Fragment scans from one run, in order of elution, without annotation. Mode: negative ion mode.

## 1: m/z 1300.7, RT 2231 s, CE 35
928.6 = 2, 946.5 = 10, 958.6 = 6, 976.7 = 77, 988.5 = 5, 1000.6 = 3, 1012.6 = 6, 1018.6 = 27, 1024.7 = 1, 1030.6 = 3, 1042.7 = 3, 1054.7 = 2, 1056.5 = 2, 1060.6 = 14, 1072.7 = 8, 1074.9 = 1, 1084.6 = 4, 1090.6 = 9, 1102.5 = 30, 1120.6 = 100, 1171.6 = 1, 1210.1 = 1, 1219.1 = 1, 1240.6 = 2, 1270.6 = 8, 1282.2 = 2, 1282.8 = 8

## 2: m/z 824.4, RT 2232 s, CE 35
284.2 = 2, 323.2 = 2, 341.2 = 4, 371.3 = 13, 456.4 = 1, 468.3 = 2, 470.5 = 2, 500.3 = 36, 533.4 = 2, 590.6 = 2, 597.5 = 2, 608.4 = 8, 614.4 = 2, 647.4 = 5, 659.4 = 3, 660.3 = 1, 665.5 = 5, 677.4 = 6, 691.4 = 5, 695.4 = 100, 709.5 = 8, 775.6 = 1, 779.4 = 2, 794.5 = 6, 806.4 = 23, 807.6 = 2

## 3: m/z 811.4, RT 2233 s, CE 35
652.5 = 4, 653.5 = 1, 688.3 = 4, 689.4 = 2, 692.4 = 2, 696.4 = 11, 697.5 = 5, 705.5 = 5, 706.5 = 3, 710.5 = 2, 723.4 = 1, 724.5 = 1, 732.4 = 13, 733.5 = 7, 749.5 = 42, 750.5 = 21, 751.4 = 1, 767.5 = 26, 768.6 = 10, 776.4 = 23, 777.4 = 11, 793.4 = 100, 794.4 = 43, 795.4 = 4

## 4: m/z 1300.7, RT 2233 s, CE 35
778.7 = 1, 847.9 = 1, 928.5 = 3, 946.6 = 12, 958.2 = 1, 958.8 = 6, 976.6 = 86, 988.6 = 4, 991.6 = 1, 1012.7 = 6, 1018.6 = 32, 1024.5 = 1, 1030.7 = 2, 1042.5 = 4, 1054.7 = 2, 1060.6 = 16, 1072.6 = 9, 1084.6 = 3, 1090.6 = 11, 1102.6 = 37, 1120.6 = 100, 1154.0 = 1, 1194.4 = 1, 1240.3 = 2, 1270.5 = 11, 1282.6 = 7

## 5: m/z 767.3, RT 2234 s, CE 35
419.3 = 2, 486.4 = 1, 669.4 = 100, 749.3 = 1

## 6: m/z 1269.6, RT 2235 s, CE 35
458.3 = 3, 596.3 = 6, 701.3 = 15, 774.6 = 3, 800.4 = 6, 812.4 = 5, 830.4 = 42, 920.6 = 7, 927.6 = 3, 938.5 = 4, 1005.5 = 3, 1018.8 = 5, 1025.8 = 4, 1035.5 = 24, 1041.5 = 4, 1053.5 = 4, 1060.5 = 6, 1078.5 = 4, 1092.5 = 11, 1104.4 = 12, 1106.4 = 3, 1110.6 = 6, 1122.5 = 21, 1123.6 = 23, 1136.5 = 5, 1140.5 = 77, 1154.6 = 30, 1204.3 = 4, 1221.5 = 12, 1222.5 = 8, 1233.5 = 10, 1234.5 = 21, 1235.7 = 4, 1239.5 = 21, 1251.5 = 58, 1252.5 = 100

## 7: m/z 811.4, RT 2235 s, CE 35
438.4 = 1, 482.3 = 2, 526.4 = 1, 652.4 = 4, 653.5 = 2, 688.4 = 5, 689.5 = 3, 692.4 = 1, 693.6 = 1, 696.4 = 8, 697.5 = 4, 705.4 = 6, 706.5 = 3, 710.5 = 2, 723.5 = 1, 732.4 = 13, 733.4 = 6, 749.4 = 42, 750.5 = 23, 751.4 = 1, 767.4 = 29, 768.4 = 12, 775.8 = 2, 776.4 = 20, 777.4 = 8, 793.4 = 100, 794.4 = 54, 795.5 = 6

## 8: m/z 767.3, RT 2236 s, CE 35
419.3 = 2, 486.6 = 2, 516.4 = 2, 669.4 = 100

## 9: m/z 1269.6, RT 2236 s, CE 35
458.2 = 4, 701.4 = 11, 812.5 = 4, 830.5 = 43, 831.5 = 10, 920.5 = 3, 921.5 = 4, 1017.3 = 6, 1018.5 = 4, 1025.5 = 4, 1035.5 = 22, 1036.6 = 7, 1053.5 = 5, 1060.5 = 5, 1092.5 = 6, 1093.6 = 4, 1104.4 = 9, 1105.4 = 7, 1122.5 = 14, 1123.5 = 23, 1124.5 = 7, 1136.4 = 4, 1140.5 = 62, 1141.7 = 16, 1154.5 = 27, 1155.6 = 8, 1221.6 = 10, 1222.6 = 7, 1233.6 = 7, 1234.5 = 18, 1235.5 = 9, 1239.5 = 15, 1240.6 = 4, 1251.5 = 49, 1252.5 = 100, 1253.6 = 26

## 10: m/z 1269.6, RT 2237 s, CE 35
458.3 = 4, 499.4 = 3, 596.4 = 3, 701.4 = 12, 723.3 = 4, 774.3 = 4, 800.3 = 3, 812.4 = 6, 830.5 = 49, 920.5 = 5, 938.6 = 7, 1017.3 = 6, 1018.6 = 3, 1025.7 = 5, 1035.5 = 30, 1041.5 = 5, 1053.5 = 4, 1060.6 = 5, 1092.5 = 12, 1104.6 = 15, 1105.6 = 5, 1110.5 = 5, 1122.5 = 18, 1123.5 = 24, 1124.5 = 3, 1136.6 = 4, 1140.5 = 82, 1154.5 = 34, 1221.5 = 15, 1222.6 = 5, 1233.5 = 9, 1234.5 = 18, 1235.5 = 4, 1239.5 = 19, 1251.5 = 65, 1252.5 = 100

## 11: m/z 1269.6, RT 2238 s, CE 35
701.4 = 13, 812.4 = 5, 830.5 = 41, 831.5 = 9, 920.6 = 4, 921.5 = 3, 938.6 = 4, 1018.5 = 4, 1025.5 = 5, 1035.5 = 20, 1036.6 = 8, 1041.6 = 4, 1053.5 = 6, 1060.6 = 4, 1092.5 = 7, 1093.5 = 4, 1104.5 = 7, 1105.5 = 6, 1122.5 = 16, 1123.6 = 19, 1124.5 = 6, 1137.5 = 3, 1140.5 = 60, 1141.5 = 19, 1154.6 = 29, 1155.6 = 7, 1221.6 = 12, 1222.5 = 7, 1233.7 = 7, 1234.6 = 15, 1235.5 = 7, 1239.6 = 13, 1240.6 = 6, 1251.6 = 52, 1252.5 = 100, 1253.6 = 30

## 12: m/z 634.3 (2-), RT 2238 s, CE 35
341.3 = 12, 414.7 = 15, 420.4 = 5, 421.4 = 5, 438.3 = 28, 458.2 = 8, 463.5 = 6, 517.4 = 6, 520.4 = 8, 526.4 = 10, 545.9 = 7, 552.2 = 7, 555.0 = 7, 561.2 = 34, 562.0 = 8, 569.9 = 58, 570.5 = 18, 577.0 = 45, 602.0 = 11, 603.6 = 8, 608.1 = 7, 610.6 = 42, 617.0 = 100, 619.6 = 51, 625.4 = 48, 626.0 = 47, 701.5 = 6, 774.4 = 7, 812.3 = 6, 813.5 = 5, 830.4 = 66, 831.5 = 15, 920.6 = 4, 927.5 = 7, 1035.6 = 7, 1104.6 = 8

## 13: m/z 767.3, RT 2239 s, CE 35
419.4 = 2, 486.4 = 2, 516.3 = 3, 669.4 = 100, 749.5 = 2

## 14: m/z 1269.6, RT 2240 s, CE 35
458.2 = 3, 596.3 = 7, 701.4 = 10, 774.5 = 3, 800.5 = 4, 812.4 = 5, 830.5 = 49, 920.6 = 5, 927.3 = 2, 938.5 = 7, 1017.4 = 6, 1018.5 = 4, 1025.4 = 8, 1035.5 = 27, 1041.6 = 6, 1053.6 = 5, 1060.5 = 7, 1078.5 = 2, 1092.5 = 7, 1093.6 = 3, 1104.5 = 9, 1105.4 = 9, 1110.4 = 4, 1122.5 = 20, 1123.6 = 23, 1136.6 = 4, 1140.6 = 73, 1154.5 = 33, 1221.5 = 11, 1222.5 = 4, 1233.5 = 11, 1234.5 = 18, 1235.5 = 8, 1239.5 = 16, 1251.5 = 67, 1252.6 = 100

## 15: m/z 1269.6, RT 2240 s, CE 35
596.5 = 6, 701.4 = 12, 812.4 = 6, 830.4 = 41, 831.4 = 6, 920.5 = 5, 921.5 = 5, 938.6 = 5, 1017.4 = 5, 1025.5 = 4, 1035.5 = 21, 1036.5 = 7, 1041.5 = 5, 1053.6 = 4, 1060.5 = 4, 1092.5 = 7, 1093.6 = 4, 1104.5 = 8, 1105.5 = 5, 1122.5 = 14, 1123.6 = 22, 1124.6 = 5, 1140.6 = 58, 1141.5 = 15, 1154.5 = 26, 1155.5 = 7, 1221.6 = 8, 1222.5 = 7, 1233.5 = 6, 1234.5 = 14, 1235.5 = 10, 1239.5 = 12, 1240.7 = 4, 1251.6 = 53, 1252.5 = 100, 1253.6 = 28

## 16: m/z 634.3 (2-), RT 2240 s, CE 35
341.4 = 12, 414.9 = 23, 420.2 = 6, 438.3 = 34, 439.4 = 6, 458.3 = 9, 517.4 = 6, 520.5 = 13, 526.4 = 12, 546.1 = 7, 552.1 = 8, 554.9 = 5, 561.2 = 31, 562.0 = 8, 568.0 = 8, 569.9 = 50, 570.5 = 17, 577.0 = 34, 602.1 = 9, 603.7 = 8, 608.0 = 5, 610.5 = 44, 612.6 = 6, 616.8 = 66, 617.5 = 27, 619.6 = 41, 625.6 = 100, 626.5 = 7, 701.4 = 6, 774.4 = 5, 800.4 = 5, 830.4 = 66, 831.5 = 23, 927.3 = 9, 1035.6 = 8, 1104.5 = 7

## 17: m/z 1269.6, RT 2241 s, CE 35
596.4 = 4, 701.4 = 5, 702.4 = 7, 813.4 = 4, 830.4 = 18, 831.5 = 31, 832.4 = 5, 921.5 = 5, 939.5 = 5, 1035.5 = 5, 1036.5 = 23, 1037.5 = 5, 1042.5 = 4, 1061.7 = 4, 1093.7 = 7, 1105.4 = 10, 1106.4 = 8, 1111.6 = 4, 1123.6 = 16, 1124.5 = 17, 1125.7 = 5, 1140.5 = 8, 1141.5 = 62, 1142.6 = 17, 1155.6 = 25, 1156.7 = 5, 1222.5 = 12, 1223.6 = 5, 1234.5 = 5, 1235.5 = 14, 1236.6 = 7, 1240.5 = 11, 1241.6 = 4, 1252.6 = 55, 1253.5 = 100, 1254.5 = 23

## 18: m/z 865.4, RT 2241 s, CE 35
639.5 = 2, 719.4 = 9, 847.4 = 100

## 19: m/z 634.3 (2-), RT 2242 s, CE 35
341.3 = 14, 403.3 = 4, 414.9 = 23, 420.3 = 5, 438.4 = 32, 458.3 = 10, 517.5 = 7, 520.5 = 9, 526.5 = 10, 546.1 = 8, 552.2 = 7, 555.2 = 7, 561.2 = 29, 561.9 = 5, 568.1 = 9, 569.9 = 55, 570.5 = 17, 576.9 = 29, 577.5 = 10, 602.0 = 4, 608.1 = 6, 610.6 = 41, 616.8 = 56, 617.4 = 27, 619.6 = 48, 625.7 = 100, 701.5 = 6, 774.5 = 4, 813.3 = 5, 830.4 = 75, 831.5 = 18, 927.5 = 8, 1035.5 = 9, 1036.5 = 4, 1092.4 = 4, 1104.3 = 7

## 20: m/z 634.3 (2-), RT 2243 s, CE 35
341.3 = 8, 415.0 = 18, 420.5 = 4, 438.3 = 22, 439.4 = 5, 458.3 = 5, 463.5 = 9, 517.6 = 6, 520.4 = 6, 526.4 = 5, 545.8 = 6, 546.6 = 4, 552.4 = 7, 561.2 = 17, 562.0 = 6, 568.3 = 5, 569.9 = 38, 570.5 = 19, 577.0 = 19, 601.6 = 3, 603.7 = 3, 608.1 = 10, 610.6 = 27, 611.5 = 5, 616.8 = 32, 617.6 = 26, 619.6 = 27, 625.7 = 100, 626.4 = 18, 701.4 = 5, 830.4 = 51, 831.4 = 16, 832.4 = 4, 927.4 = 5, 1035.5 = 6, 1104.4 = 5

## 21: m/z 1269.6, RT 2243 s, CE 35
701.5 = 5, 702.4 = 5, 813.4 = 4, 830.4 = 17, 831.5 = 29, 832.5 = 4, 921.6 = 5, 1018.5 = 3, 1026.6 = 4, 1035.6 = 4, 1036.5 = 18, 1037.5 = 3, 1061.4 = 6, 1093.6 = 7, 1105.6 = 10, 1106.4 = 5, 1111.6 = 4, 1123.0 = 4, 1123.8 = 16, 1124.6 = 14, 1125.6 = 5, 1137.6 = 4, 1140.5 = 8, 1141.5 = 67, 1142.6 = 11, 1155.6 = 26, 1156.5 = 6, 1222.5 = 11, 1223.5 = 7, 1234.4 = 5, 1235.5 = 12, 1236.6 = 6, 1240.6 = 14, 1252.6 = 53, 1253.6 = 100, 1254.5 = 20

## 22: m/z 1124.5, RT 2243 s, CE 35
961.6 = 1, 974.5 = 2, 991.6 = 3, 992.5 = 2, 1009.5 = 2, 1058.5 = 3, 1076.5 = 4, 1088.5 = 26, 1089.5 = 10, 1094.6 = 2, 1106.5 = 100, 1107.6 = 8

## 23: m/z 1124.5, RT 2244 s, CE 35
879.4 = 1, 974.6 = 1, 975.3 = 2, 991.5 = 5, 992.5 = 4, 993.7 = 2, 996.5 = 2, 1009.6 = 2, 1010.8 = 1, 1058.6 = 2, 1059.6 = 3, 1070.6 = 2, 1076.6 = 3, 1077.7 = 6, 1088.6 = 24, 1089.5 = 30, 1090.4 = 6, 1094.5 = 1, 1095.5 = 1, 1106.5 = 100, 1107.6 = 100, 1108.7 = 7

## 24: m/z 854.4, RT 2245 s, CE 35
299.2 = 1, 340.3 = 8, 366.3 = 2, 383.5 = 2, 384.4 = 4, 469.2 = 11, 483.4 = 2, 494.4 = 4, 497.4 = 1, 512.3 = 11, 608.4 = 1, 611.5 = 1, 612.6 = 1, 641.5 = 11, 663.6 = 7, 690.4 = 2, 707.4 = 28, 708.4 = 6, 725.4 = 100, 740.4 = 3, 792.4 = 1, 819.5 = 2, 820.6 = 3, 836.4 = 41, 837.5 = 22

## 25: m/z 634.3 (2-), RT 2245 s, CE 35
341.3 = 14, 415.0 = 23, 420.3 = 6, 438.3 = 31, 458.2 = 8, 463.4 = 7, 517.4 = 8, 520.6 = 11, 526.4 = 8, 555.1 = 9, 561.2 = 39, 561.9 = 12, 562.5 = 7, 570.1 = 96, 576.9 = 36, 577.6 = 23, 601.8 = 8, 608.0 = 7, 610.4 = 28, 611.1 = 28, 616.7 = 56, 617.6 = 61, 619.6 = 50, 625.4 = 77, 626.1 = 100, 701.5 = 6, 774.6 = 5, 812.5 = 6, 813.4 = 6, 830.4 = 78, 831.4 = 32, 832.5 = 6, 927.4 = 7, 1035.6 = 7, 1036.5 = 5, 1104.6 = 10

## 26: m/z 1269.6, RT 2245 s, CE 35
701.4 = 5, 702.5 = 6, 813.4 = 4, 830.4 = 17, 831.5 = 29, 832.4 = 7, 921.6 = 4, 939.6 = 4, 1019.5 = 4, 1026.6 = 3, 1035.6 = 5, 1036.5 = 20, 1037.5 = 6, 1042.0 = 3, 1061.5 = 4, 1093.4 = 9, 1105.5 = 7, 1106.4 = 5, 1123.6 = 12, 1124.5 = 18, 1125.6 = 6, 1140.6 = 10, 1141.6 = 60, 1142.6 = 13, 1155.5 = 29, 1156.5 = 5, 1222.5 = 9, 1223.5 = 6, 1234.5 = 7, 1235.5 = 15, 1236.5 = 7, 1240.5 = 15, 1241.6 = 4, 1252.6 = 49, 1253.5 = 100, 1254.6 = 24

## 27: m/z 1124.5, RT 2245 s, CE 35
654.4 = 1, 930.6 = 1, 961.7 = 1, 974.5 = 2, 991.5 = 3, 992.6 = 2, 995.6 = 1, 1009.5 = 1, 1058.6 = 4, 1070.6 = 2, 1076.5 = 6, 1088.6 = 24, 1089.5 = 10, 1094.5 = 2, 1106.5 = 100, 1107.5 = 8

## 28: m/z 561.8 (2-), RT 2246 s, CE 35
340.3 = 2, 439.9 = 1, 448.3 = 2, 477.6 = 3, 486.4 = 7, 487.0 = 5, 488.4 = 2, 495.3 = 16, 495.9 = 9, 497.5 = 3, 504.5 = 100, 531.6 = 2, 537.9 = 1, 540.0 = 2, 544.0 = 24, 546.8 = 1, 552.8 = 68, 553.5 = 25, 750.6 = 2, 765.5 = 4, 767.6 = 3, 974.5 = 2, 991.5 = 1, 992.8 = 4

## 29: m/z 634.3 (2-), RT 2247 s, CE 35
341.3 = 6, 399.6 = 4, 403.3 = 3, 414.8 = 13, 438.3 = 13, 439.3 = 6, 458.2 = 4, 517.6 = 4, 520.3 = 6, 526.7 = 8, 545.9 = 8, 552.4 = 6, 555.0 = 8, 561.7 = 15, 570.0 = 47, 577.0 = 20, 577.8 = 4, 596.2 = 4, 604.2 = 5, 608.6 = 3, 610.6 = 30, 611.3 = 6, 616.8 = 24, 617.6 = 24, 619.7 = 25, 625.8 = 100, 774.6 = 5, 775.5 = 3, 800.7 = 3, 830.5 = 36, 831.5 = 11, 832.5 = 5, 938.7 = 3, 1035.5 = 7, 1093.2 = 3, 1104.6 = 5

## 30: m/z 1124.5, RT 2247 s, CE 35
974.5 = 1, 991.5 = 4, 992.5 = 2, 1009.5 = 1, 1058.6 = 4, 1070.5 = 2, 1076.6 = 5, 1088.6 = 25, 1089.5 = 11, 1094.6 = 2, 1106.5 = 100, 1107.6 = 9

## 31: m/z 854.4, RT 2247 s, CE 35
340.4 = 6, 358.4 = 1, 366.2 = 1, 383.4 = 2, 384.3 = 4, 450.6 = 1, 468.5 = 1, 469.4 = 11, 494.4 = 3, 497.5 = 1, 512.4 = 13, 608.4 = 3, 611.4 = 2, 641.5 = 13, 663.5 = 5, 691.4 = 1, 707.4 = 30, 708.6 = 7, 725.6 = 100, 740.3 = 3, 755.0 = 2, 819.4 = 2, 820.5 = 2, 836.4 = 40, 837.5 = 22

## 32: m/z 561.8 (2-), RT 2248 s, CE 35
477.6 = 3, 486.5 = 12, 489.7 = 3, 495.5 = 18, 497.4 = 2, 504.5 = 100, 531.2 = 1, 538.1 = 1, 539.8 = 1, 544.1 = 17, 547.2 = 2, 553.0 = 75, 765.4 = 2, 767.5 = 1, 974.5 = 1, 991.8 = 3, 992.7 = 4

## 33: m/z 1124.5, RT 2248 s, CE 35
974.3 = 1, 991.5 = 3, 992.5 = 3, 1009.5 = 1, 1058.5 = 3, 1059.5 = 2, 1070.7 = 1, 1076.6 = 5, 1077.6 = 2, 1088.6 = 22, 1089.6 = 18, 1090.6 = 3, 1094.7 = 2, 1106.5 = 100, 1107.5 = 41, 1108.5 = 4

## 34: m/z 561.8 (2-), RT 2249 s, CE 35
439.5 = 1, 477.6 = 2, 486.4 = 6, 487.0 = 3, 488.5 = 1, 489.4 = 2, 495.5 = 21, 497.4 = 2, 504.5 = 100, 531.3 = 1, 538.1 = 2, 544.1 = 19, 547.2 = 1, 553.0 = 84, 765.4 = 2, 974.5 = 2, 991.7 = 1, 992.6 = 3

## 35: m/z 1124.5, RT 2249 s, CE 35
750.4 = 1, 973.4 = 1, 991.5 = 3, 992.5 = 3, 995.5 = 1, 1058.7 = 3, 1059.7 = 2, 1076.6 = 4, 1077.6 = 3, 1088.6 = 22, 1089.6 = 23, 1090.7 = 4, 1094.5 = 2, 1106.5 = 100, 1107.6 = 55, 1108.7 = 3

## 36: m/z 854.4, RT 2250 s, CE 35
299.3 = 2, 340.4 = 9, 358.4 = 1, 366.3 = 2, 383.3 = 1, 384.2 = 5, 450.4 = 1, 469.4 = 12, 494.4 = 4, 497.3 = 1, 512.4 = 13, 608.4 = 1, 611.4 = 2, 626.4 = 2, 641.5 = 11, 663.5 = 6, 690.4 = 3, 707.4 = 32, 708.5 = 6, 725.4 = 100, 740.5 = 4, 755.3 = 3, 764.0 = 1, 820.6 = 2, 836.5 = 33, 837.4 = 22

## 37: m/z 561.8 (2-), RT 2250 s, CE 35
340.2 = 1, 439.7 = 1, 448.3 = 1, 477.6 = 1, 486.6 = 8, 489.4 = 1, 495.6 = 21, 496.5 = 1, 497.4 = 2, 504.5 = 93, 505.4 = 7, 531.5 = 2, 538.1 = 1, 539.9 = 2, 544.0 = 13, 544.9 = 3, 547.1 = 2, 553.0 = 100, 553.9 = 6, 765.4 = 3, 767.5 = 1, 992.6 = 4, 993.6 = 1

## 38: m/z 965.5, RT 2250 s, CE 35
509.3 = 1, 591.5 = 2, 606.3 = 3, 608.6 = 4, 620.5 = 1, 624.4 = 3, 717.5 = 2, 720.4 = 1, 789.6 = 4, 814.5 = 3, 815.6 = 1, 832.5 = 7, 833.5 = 8, 850.5 = 26, 904.6 = 1, 929.5 = 17, 930.5 = 8, 947.5 = 100, 948.5 = 23

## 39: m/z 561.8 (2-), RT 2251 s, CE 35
447.9 = 1, 477.6 = 2, 486.5 = 9, 488.6 = 1, 489.4 = 1, 495.6 = 16, 496.6 = 1, 497.5 = 3, 504.6 = 94, 505.5 = 8, 531.2 = 2, 537.8 = 2, 544.0 = 20, 545.0 = 3, 546.8 = 2, 547.7 = 2, 553.0 = 100, 553.9 = 7, 765.5 = 2, 974.4 = 1, 991.5 = 2, 992.6 = 3, 993.6 = 1

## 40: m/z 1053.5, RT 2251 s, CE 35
499.3 = 3, 596.4 = 10, 597.3 = 2, 614.4 = 15, 648.2 = 1, 705.4 = 3, 723.6 = 9, 730.6 = 3, 748.4 = 3, 756.7 = 1, 762.5 = 3, 774.5 = 13, 792.3 = 2, 807.4 = 1, 810.4 = 1, 825.5 = 3, 891.3 = 1, 902.6 = 1, 903.6 = 1, 904.4 = 1, 906.4 = 2, 920.5 = 8, 921.4 = 12, 938.5 = 25, 948.7 = 2, 987.4 = 1, 988.6 = 1, 992.5 = 2, 1005.6 = 4, 1017.4 = 10, 1018.4 = 12, 1019.6 = 2, 1023.5 = 3, 1035.5 = 100, 1036.5 = 34

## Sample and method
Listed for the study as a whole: food metagenome, blank sample
Instrument: LTQ-FT (Thermo Fisher Scientific)
Run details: food: Lactic acid bacteria beverages; organism: food metagenome
Dataset: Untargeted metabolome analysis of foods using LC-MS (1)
